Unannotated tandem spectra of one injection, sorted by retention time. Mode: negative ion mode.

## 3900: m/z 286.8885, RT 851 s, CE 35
|m/z (Th)|rel_int|
|---:|---:|
|74.993|399|
|179.154|61|
|186.153|53|
|206.937|66|
|207.011|72|
|224.947|69|
|227.923|85|
|240.913|305|
|246.930|158|
|253.903|196|
|260.909|559|
|264.943|177|
|273.899|999|
|286.888|353|

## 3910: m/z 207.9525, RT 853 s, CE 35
|m/z (Th)|rel_int|
|---:|---:|
|61.987|22|
|67.043|14|
|74.993|124|
|75.994|21|
|78.049|14|
|133.984|93|
|207.953|999|

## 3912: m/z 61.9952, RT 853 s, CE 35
|m/z (Th)|rel_int|
|---:|---:|
|61.987|999|
|61.995|284|

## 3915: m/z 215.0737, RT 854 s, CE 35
|m/z (Th)|rel_int|
|---:|---:|
|65.957|124|
|66.965|220|
|74.993|46|
|142.997|42|
|144.000|55|
|144.008|59|
|147.100|86|
|148.961|595|
|149.116|143|
|159.011|28|
|174.941|143|
|188.954|57|
|192.951|94|
|215.074|999|

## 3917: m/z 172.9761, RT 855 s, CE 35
|m/z (Th)|rel_int|
|---:|---:|
|74.993|522|
|90.970|804|
|132.056|63|
|132.983|999|
|133.984|31|
|154.947|294|
|154.959|216|
|172.976|862|

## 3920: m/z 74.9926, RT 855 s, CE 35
|m/z (Th)|rel_int|
|---:|---:|
|59.966|11|
|74.993|999|

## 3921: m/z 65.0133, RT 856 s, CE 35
|m/z (Th)|rel_int|
|---:|---:|
|58.916|6|
|65.013|999|

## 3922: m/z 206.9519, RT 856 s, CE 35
|m/z (Th)|rel_int|
|---:|---:|
|74.993|30|
|132.983|78|
|140.965|8|
|148.961|16|
|188.941|5|
|206.952|999|

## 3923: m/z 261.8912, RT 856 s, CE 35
|m/z (Th)|rel_int|
|---:|---:|
|74.890|50|
|74.993|581|
|76.910|52|
|85.874|58|
|96.968|65|
|104.969|57|
|228.905|64|
|241.896|117|
|248.901|323|
|261.891|999|

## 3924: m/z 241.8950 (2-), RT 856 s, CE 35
|m/z (Th)|rel_int|
|---:|---:|
|61.987|190|
|74.993|695|
|75.993|148|
|195.919|256|
|215.916|214|
|221.898|136|
|228.905|467|
|228.933|230|
|237.911|150|
|241.895|999|
|250.901|179|
|356.839|161|
|374.848|128|
|431.830|292|

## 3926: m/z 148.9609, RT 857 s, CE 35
|m/z (Th)|rel_int|
|---:|---:|
|72.992|20|
|74.993|612|
|75.993|20|
|87.008|32|
|148.961|999|

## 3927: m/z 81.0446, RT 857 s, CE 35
|m/z (Th)|rel_int|
|---:|---:|
|52.057|8|
|64.018|41|
|65.013|160|
|78.958|17|
|81.045|999|

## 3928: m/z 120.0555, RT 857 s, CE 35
|m/z (Th)|rel_int|
|---:|---:|
|61.987|67|
|65.013|36|
|79.029|36|
|93.907|16|
|94.992|78|
|120.056|999|

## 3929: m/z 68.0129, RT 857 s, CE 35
|m/z (Th)|rel_int|
|---:|---:|
|50.002|372|
|65.997|35|
|68.013|999|

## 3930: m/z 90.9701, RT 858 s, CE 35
|m/z (Th)|rel_int|
|---:|---:|
|50.002|20|
|50.038|7|
|59.966|7|
|68.911|7|
|74.990|114|
|90.970|999|

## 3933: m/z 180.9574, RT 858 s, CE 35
|m/z (Th)|rel_int|
|---:|---:|
|74.993|999|
|140.965|432|
|158.975|154|
|180.958|41|

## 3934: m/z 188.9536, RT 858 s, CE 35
|m/z (Th)|rel_int|
|---:|---:|
|74.993|176|
|90.970|62|
|132.983|39|
|148.961|999|
|149.962|33|
|174.941|88|
|188.954|119|

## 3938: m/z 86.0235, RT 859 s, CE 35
|m/z (Th)|rel_int|
|---:|---:|
|51.175|119|
|61.210|108|
|63.661|136|
|66.397|122|
|68.341|143|
|69.209|122|
|72.159|109|
|73.865|125|
|75.293|139|
|75.319|118|
|75.360|131|
|82.292|159|
|82.368|174|
|86.024|999|

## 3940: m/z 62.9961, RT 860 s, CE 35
|m/z (Th)|rel_int|
|---:|---:|
|60.992|6|
|62.996|999|

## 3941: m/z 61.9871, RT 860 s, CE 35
|m/z (Th)|rel_int|
|---:|---:|
|60.992|6|
|61.987|999|
|61.995|266|

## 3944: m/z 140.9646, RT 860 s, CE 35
|m/z (Th)|rel_int|
|---:|---:|
|63.961|47|
|74.993|999|

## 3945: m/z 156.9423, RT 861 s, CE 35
|m/z (Th)|rel_int|
|---:|---:|
|74.993|56|
|90.970|999|
|93.053|90|
|130.040|30|
|156.942|55|

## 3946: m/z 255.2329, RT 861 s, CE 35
|m/z (Th)|rel_int|
|---:|---:|
|74.993|16|
|76.990|9|
|148.961|44|
|172.976|13|
|174.940|11|
|188.954|14|
|192.951|12|
|214.934|27|
|228.089|7|
|228.922|7|
|228.934|11|
|232.944|10|
|241.912|22|
|255.233|999|

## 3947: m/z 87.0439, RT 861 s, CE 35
|m/z (Th)|rel_int|
|---:|---:|
|51.035|45|
|53.276|38|
|56.114|42|
|59.769|42|
|63.276|52|
|68.682|48|
|68.751|49|
|68.761|52|
|71.747|50|
|76.348|45|
|84.598|44|
|87.044|999|

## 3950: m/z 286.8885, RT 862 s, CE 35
|m/z (Th)|rel_int|
|---:|---:|
|74.993|380|
|180.958|89|
|206.937|66|
|220.939|130|
|224.948|88|
|227.922|71|
|240.913|293|
|246.930|159|
|253.902|158|
|260.895|70|
|260.909|443|
|264.943|150|
|273.899|999|
|286.891|223|

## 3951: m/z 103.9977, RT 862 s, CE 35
|m/z (Th)|rel_int|
|---:|---:|
|53.084|110|
|60.008|999|
|67.955|103|

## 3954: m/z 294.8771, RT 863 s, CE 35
|m/z (Th)|rel_int|
|---:|---:|
|74.993|485|
|77.965|66|
|188.939|72|
|227.001|67|
|240.914|92|
|242.901|76|
|248.902|235|
|253.903|116|
|261.892|452|
|268.898|191|
|268.922|99|
|272.911|90|
|281.888|999|
|294.876|853|

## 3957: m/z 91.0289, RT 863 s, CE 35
|m/z (Th)|rel_int|
|---:|---:|
|50.002|173|
|50.997|46|
|59.966|90|
|64.018|68|
|74.990|828|
|91.029|999|

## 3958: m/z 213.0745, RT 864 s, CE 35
|m/z (Th)|rel_int|
|---:|---:|
|63.961|94|
|64.969|194|
|65.969|14|
|92.049|31|
|93.053|32|
|136.043|24|
|137.046|16|
|141.001|34|
|142.004|44|
|147.100|72|
|148.112|15|
|149.116|114|
|157.015|18|
|213.078|999|

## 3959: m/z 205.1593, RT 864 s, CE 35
|m/z (Th)|rel_int|
|---:|---:|
|56.995|10|
|74.993|11|
|125.023|9|
|138.914|7|
|148.961|9|
|164.939|12|
|189.128|7|
|190.918|5|
|205.159|999|

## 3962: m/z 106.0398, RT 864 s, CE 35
|m/z (Th)|rel_int|
|---:|---:|
|64.018|103|
|65.013|138|
|79.029|6|
|106.040|999|

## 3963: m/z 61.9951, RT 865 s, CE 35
|m/z (Th)|rel_int|
|---:|---:|
|61.987|999|
|61.995|241|

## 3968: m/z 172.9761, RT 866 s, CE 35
|m/z (Th)|rel_int|
|---:|---:|
|65.013|51|
|74.993|525|
|90.970|873|
|91.029|43|
|119.024|41|
|131.036|38|
|132.056|116|
|132.983|999|
|133.984|32|
|146.035|88|
|154.947|344|
|154.959|316|
|172.976|943|

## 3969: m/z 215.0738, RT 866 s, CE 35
|m/z (Th)|rel_int|
|---:|---:|
|65.957|113|
|66.965|224|
|74.993|32|
|93.053|36|
|142.996|34|
|144.000|56|
|144.008|43|
|147.100|79|
|148.961|364|
|149.116|127|
|174.940|97|
|188.954|38|
|192.951|65|
|215.074|999|

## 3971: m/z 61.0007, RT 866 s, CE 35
|m/z (Th)|rel_int|
|---:|---:|
|60.992|999|

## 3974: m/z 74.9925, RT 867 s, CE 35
|m/z (Th)|rel_int|
|---:|---:|
|59.966|14|
|74.993|999|

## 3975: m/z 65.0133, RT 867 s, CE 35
|m/z (Th)|rel_int|
|---:|---:|
|64.006|22|
|64.969|18|
|65.013|999|

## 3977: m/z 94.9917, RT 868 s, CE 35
|m/z (Th)|rel_int|
|---:|---:|
|76.969|999|
|94.992|198|

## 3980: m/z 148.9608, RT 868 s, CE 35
|m/z (Th)|rel_int|
|---:|---:|
|72.992|21|
|74.993|567|
|87.008|33|
|106.040|19|
|148.961|999|

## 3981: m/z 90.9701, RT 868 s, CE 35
|m/z (Th)|rel_int|
|---:|---:|
|50.002|15|
|58.933|7|
|59.966|9|
|68.035|7|
|69.089|6|
|69.092|7|
|72.016|11|
|74.990|91|
|90.970|999|

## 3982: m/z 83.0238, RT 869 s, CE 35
|m/z (Th)|rel_int|
|---:|---:|
|65.013|18|
|66.000|5|
|74.947|7|
|83.024|999|

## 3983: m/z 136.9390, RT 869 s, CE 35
|m/z (Th)|rel_int|
|---:|---:|
|136.862|25|
|136.939|999|
|137.035|9|

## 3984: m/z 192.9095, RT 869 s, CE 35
|m/z (Th)|rel_int|
|---:|---:|
|136.939|75|
|152.917|999|
|170.928|121|
|192.910|239|

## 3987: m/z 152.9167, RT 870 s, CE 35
|m/z (Th)|rel_int|
|---:|---:|
|152.917|999|
|152.982|7|

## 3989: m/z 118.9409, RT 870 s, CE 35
|m/z (Th)|rel_int|
|---:|---:|
|95.951|306|
|118.941|999|

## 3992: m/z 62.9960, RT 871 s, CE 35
|m/z (Th)|rel_int|
|---:|---:|
|62.996|999|

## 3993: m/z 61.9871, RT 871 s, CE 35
|m/z (Th)|rel_int|
|---:|---:|
|61.987|999|
|61.995|280|

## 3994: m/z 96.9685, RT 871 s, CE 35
|m/z (Th)|rel_int|
|---:|---:|
|79.956|999|

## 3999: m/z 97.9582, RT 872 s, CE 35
|m/z (Th)|rel_int|
|---:|---:|
|79.956|5|
|80.956|45|
|81.952|15|
|97.958|999|

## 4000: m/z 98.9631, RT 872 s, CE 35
|m/z (Th)|rel_int|
|---:|---:|
|81.952|219|
|98.963|999|

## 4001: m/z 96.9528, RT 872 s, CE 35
|m/z (Th)|rel_int|
|---:|---:|
|79.956|999|

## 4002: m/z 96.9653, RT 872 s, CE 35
|m/z (Th)|rel_int|
|---:|---:|
|79.956|999|

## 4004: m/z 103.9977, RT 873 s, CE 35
|m/z (Th)|rel_int|
|---:|---:|
|57.619|70|
|60.008|999|
|69.551|65|
|71.863|78|
|72.521|90|
|75.625|78|
|87.252|79|
|92.787|76|
|98.477|76|

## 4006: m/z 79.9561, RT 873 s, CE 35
|m/z (Th)|rel_int|
|---:|---:|
|79.956|999|

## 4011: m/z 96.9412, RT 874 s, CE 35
|m/z (Th)|rel_int|
|---:|---:|
|79.956|999|

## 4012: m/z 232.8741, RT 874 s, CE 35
|m/z (Th)|rel_int|
|---:|---:|
|96.959|335|
|152.917|999|
|170.927|97|
|232.874|487|

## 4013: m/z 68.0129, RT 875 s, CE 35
|m/z (Th)|rel_int|
|---:|---:|
|50.002|377|
|65.997|30|
|68.013|999|

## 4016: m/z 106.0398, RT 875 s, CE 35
|m/z (Th)|rel_int|
|---:|---:|
|64.018|88|
|65.013|140|
|69.910|13|
|72.891|13|
|75.088|13|
|76.019|13|
|106.040|999|

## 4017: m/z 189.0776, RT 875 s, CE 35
|m/z (Th)|rel_int|
|---:|---:|
|52.041|282|
|65.013|614|
|65.997|403|
|75.000|367|
|82.040|413|
|86.007|280|
|106.040|790|
|109.040|752|
|120.056|690|
|129.906|286|
|147.067|999|
|148.051|687|
|162.067|551|
|189.078|651|

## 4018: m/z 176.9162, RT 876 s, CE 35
|m/z (Th)|rel_int|
|---:|---:|
|96.959|999|
|176.916|42|

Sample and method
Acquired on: Q Exactive
Time: 6 hours
Method: HILIC negative mode DDA
Setting: Puget Sound seawater, 8 m depth, summer
Dose: 90 nM
Material: marine particulate matter on filter
Latitude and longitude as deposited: 48.15 N, 123.01 W
Treatment: 13C7,15N-labelled homarine
Data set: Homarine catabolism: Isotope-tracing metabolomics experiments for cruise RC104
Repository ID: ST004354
